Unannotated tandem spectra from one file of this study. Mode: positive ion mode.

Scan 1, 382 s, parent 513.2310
M (5 to 30%) at m/z 109.0664 131.0901 135.0824 137.0595 147.0847 151.0795 153.0558 159.0843 161.0987 163.0420 163.0783 175.0773 181.0879 183.0639 187.1156 192.0825 193.0841 203.0728 203.1118 205.0901 205.1258 207.0714 207.1051 215.1120 219.1056 229.0892 231.1043 233.1216 249.1163.
S (over 30%) at m/z 135.0467 149.0623 165.0576 177.0942 181.0527 189.0915 191.0737.

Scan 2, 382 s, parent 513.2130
W (up to 5%) at m/z 411.1501 499.2144.
M (5 to 30%) at m/z 233.1249 252.1384 267.1313 401.1646 429.1658 467.2133 479.2125 496.2145 498.2270 499.2423.
S (over 30%) at m/z 249.1172 251.1325 495.2109 497.2267.

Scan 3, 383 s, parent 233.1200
M (5 to 30%) at m/z 102.0353 103.0556 107.0527 113.0186 116.0643 117.0732 119.0864 128.9526 130.0096 135.0808 141.0725 147.0827 151.0786 152.0639 153.0720 157.0688 160.0533 161.0551 162.0671 175.0737 181.0686.
S (over 30%) at m/z 102.0142 105.0712 109.0667 110.0224 111.0218 112.0198 113.9639 115.0550 120.0254 128.0640 129.0706 161.0638 165.0577 175.0810.

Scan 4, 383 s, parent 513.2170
W (up to 5%) at m/z 233.1166 247.0976 250.1158 252.1328 401.1591 411.1449 429.1547 467.2083 477.1942 496.2054 498.2220 499.2218 499.2425.
M (5 to 30%) at m/z 249.1142 251.1294 495.2042 497.2193.
S (over 30%) at m/z 513.2149.

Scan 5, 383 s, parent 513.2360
W (up to 5%) at m/z 181.0477 193.0885 205.1245 267.1263 303.1225 343.1588 367.1574 480.2088.
M (5 to 30%) at m/z 203.1088 205.0875 207.0659 219.1024 231.1043 233.1202 247.0986 250.1180 252.1347 265.1104 275.1279 331.1566 385.1648 411.1468 429.1566 437.2006 447.1687 455.2090 456.2113 461.1988 467.2100 477.1962 479.2111 495.2061 497.2192 498.2235.
S (over 30%) at m/z 249.1142 251.1296.

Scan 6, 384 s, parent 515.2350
W (up to 5%) at m/z 102.0145 102.0357 110.0214 111.0218 112.0185 113.9662 120.0248 130.0102 411.1469 429.1579 479.2072 498.2242.
M (5 to 30%) at m/z 497.2213.
S (over 30%) at m/z 515.2332.

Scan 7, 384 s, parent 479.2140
M (5 to 30%) at m/z 109.0641 119.0895 127.0385 135.0821 137.0838 145.1040 149.0625 151.0771 161.0618 175.0791 177.0921 187.0770 187.1155 189.0505 189.0580 189.0934 191.0741 201.0938 203.1035 203.1111 207.1201 213.0913 217.1250 231.1000 239.1062 243.1041 255.1040 269.0823 281.1143 283.1333 333.1068.
S (over 30%) at m/z 105.0712 137.0595 165.0580 215.1078 233.1213.

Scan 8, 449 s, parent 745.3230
W (up to 5%) at m/z 233.1196 251.1266 479.2053 481.2183 498.2197 500.2393 535.2366 663.2920 681.3051 699.3201 709.2915 710.3004 711.3115 730.3222 731.3395.
M (5 to 30%) at m/z 250.1163 497.2157 499.2310 728.3143 729.3192.
S (over 30%) at m/z 249.1128 727.3112 745.3220.

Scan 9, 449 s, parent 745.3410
W (up to 5%) at m/z 205.0871 435.2181 461.2009 463.2154 480.2127 681.3094 682.3127 685.3063 710.3148.
M (5 to 30%) at m/z 165.0568 181.0504 207.0683 219.1048 231.1035 233.1199 247.0978 250.1182 251.1274 452.2216 479.2115 497.2255 499.2380 709.3091 727.3176 728.3237 729.3270.
S (over 30%) at m/z 249.1149.

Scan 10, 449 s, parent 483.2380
M (5 to 30%) at m/z 105.0718 119.0860 133.0997 135.0467 135.0824 137.0600 139.0773 145.1047 147.0737 151.0762 159.0813 161.0607 161.1346 171.1147 172.0877 174.0662 174.1082 175.1124 187.1102 188.0877 190.0924 190.1323 191.0686 191.1066 193.0807 202.0981 217.1263.
S (over 30%) at m/z 143.0865 147.0813 161.0979 165.0572 175.0780 176.0835 181.0521 189.0923 189.1282.

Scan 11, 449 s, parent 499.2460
W (up to 5%) at m/z 249.1142 253.1370 481.2256.
M (5 to 30%) at m/z 252.1338.
S (over 30%) at m/z 251.1306.

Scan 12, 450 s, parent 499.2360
M (5 to 30%) at m/z 205.1245 233.1196 249.1142 252.1341.
S (over 30%) at m/z 251.1306.

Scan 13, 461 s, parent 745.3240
M (5 to 30%) at m/z 102.0115 102.0309 113.9622 130.0064 135.0419 163.0372 175.0751 181.0825 181.0901 189.0897 191.0670 203.1022 205.0824 205.1168 207.0953 215.0700 217.0851 219.0997 232.1068 247.0950 250.1150 251.1257 252.1251 273.1447 283.1290 411.1377 479.2022.
S (over 30%) at m/z 110.0200 111.0192 112.0170 165.0523 181.0480 207.0640 231.0992 233.1140 249.1109.

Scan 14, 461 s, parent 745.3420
W (up to 5%) at m/z 249.1132.
M (5 to 30%) at m/z 251.1249 479.1932 497.2057 499.2240 711.2983 729.2747 730.3038 730.3281 731.3256.
S (over 30%) at m/z 727.2982 728.2977 729.3096.

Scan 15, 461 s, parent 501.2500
W (up to 5%) at m/z 234.1180 253.1297 256.0883.
M (5 to 30%) at m/z 205.1209 233.1132 252.1272.
S (over 30%) at m/z 251.1242.

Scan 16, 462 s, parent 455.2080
W (up to 5%) at m/z 153.0498 175.0724 205.0812 231.0944.
M (5 to 30%) at m/z 139.0355 181.0476 208.1001.
S (over 30%) at m/z 207.0981.

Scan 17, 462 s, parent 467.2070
M (5 to 30%) at m/z 105.0304 105.0696 106.0359 107.0830 121.0632 131.0842 133.0628 137.0180 137.0572 139.0715 147.0421 149.0938 151.0751 161.0526 173.0962 174.0669 175.0711 177.0878 181.0468 189.0519 189.0876 191.0668 191.1037 202.0511 207.0831 213.0876 225.0947 254.0854 265.0823 282.0759.
S (over 30%) at m/z 119.0834 151.0365 163.0363 165.0512 253.0819 321.1471.

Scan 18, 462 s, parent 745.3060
W (up to 5%) at m/z 102.0112 102.0326 110.0184 112.0159 113.9624 119.0832 120.0200 730.3140 731.3237 743.2866.
M (5 to 30%) at m/z 111.0183 727.2971 728.2997 729.3088.
S (over 30%) at m/z 745.3060.

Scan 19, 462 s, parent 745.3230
W (up to 5%) at m/z 233.1140 250.1106 480.2001 481.2096 659.2478 699.3096 710.2855 712.3029.
M (5 to 30%) at m/z 231.0981 249.1080 251.1237 479.1975 497.2051 499.2202 709.2843 711.2957 730.3123 731.3186.
S (over 30%) at m/z 727.2975 728.3005 729.3083.

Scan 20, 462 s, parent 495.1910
M (5 to 30%) at m/z 135.0428 137.0580 151.0731 159.1124 161.0948 165.0520 173.0918 177.0859 179.1042 181.0460 187.0747 187.1081 189.0510 191.0668 191.1051 201.0869 203.1039 205.0886 207.0583 207.0969 213.0882 217.0811 219.0953 229.0793 229.1163 231.0984 247.0886 249.1080 257.0754 257.1169 273.1007 297.1410 313.1367.
S (over 30%) at m/z 205.1183 233.1126 251.1235.

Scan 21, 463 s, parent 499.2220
W (up to 5%) at m/z 177.0501 189.0875 191.1045.
M (5 to 30%) at m/z 109.0620 109.0992 111.0385 131.0834 135.0769 137.0569 137.0939 139.0717 147.0766 149.0934 153.0536 159.1136 163.1083 165.0508 165.0587 165.0867 172.0849 173.0918 175.0727 177.1250 181.0446 187.1083 191.0666 195.0980 205.0785 206.1212 215.1011 234.1143 251.1230.
S (over 30%) at m/z 102.0317 177.0871 205.1186 233.1129.

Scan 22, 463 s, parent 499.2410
W (up to 5%) at m/z 249.1073 481.2088 483.2272.
M (5 to 30%) at m/z 252.1255.
S (over 30%) at m/z 251.1228.

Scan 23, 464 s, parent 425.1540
M (5 to 30%) at m/z 105.0717 137.0518 149.0941 157.0992 163.0715 175.1083 179.1006 187.0726 189.0871 194.0539 219.0963 255.0594 255.0978 257.0767 269.0783 271.0936 277.1157 283.0910 295.0918 319.1255 327.1150.
S (over 30%) at m/z 135.0428 137.0583 145.0266 161.0575 163.0370 165.0498 175.0715 177.0513 189.0499 201.0862 227.1017 229.0821 243.0978 267.0956 312.0927.

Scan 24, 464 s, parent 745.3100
M (5 to 30%) at m/z 149.0946 153.0507 155.0661 161.0939 175.0745 181.0836 189.0896 201.0898 203.1049 205.0835 205.1217 207.0965 215.0661 215.1071 227.1420 229.0804 233.1087 233.1185 247.0945 255.0986 255.1320 257.0810 257.1104 283.1293 325.1349 365.1328 411.1426 434.2002 479.2006.
S (over 30%) at m/z 165.0539 181.0475 191.0677 207.0620 231.0987 249.1102 251.1251.

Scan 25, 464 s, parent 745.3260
W (up to 5%) at m/z 231.1043 497.2106 705.2813 709.2825 709.3018 711.3201 728.3069 729.2446 729.3552 730.3215 731.2976 731.3355.
M (5 to 30%) at m/z 727.3029 729.3201.
S (over 30%) at m/z 745.3162.

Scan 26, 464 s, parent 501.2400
W (up to 5%) at m/z 249.1100 253.1318 256.0914.
M (5 to 30%) at m/z 205.1211 233.1148 252.1287.
S (over 30%) at m/z 251.1255.

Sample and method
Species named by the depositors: Fungus from Brazilian amazon
Instrument: Xevo G2-S QTof
Method: Xevo G2-S QTof
Setting: Brazilian Amazon
Data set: Metabolomic of Fungus from Brazilian amazon
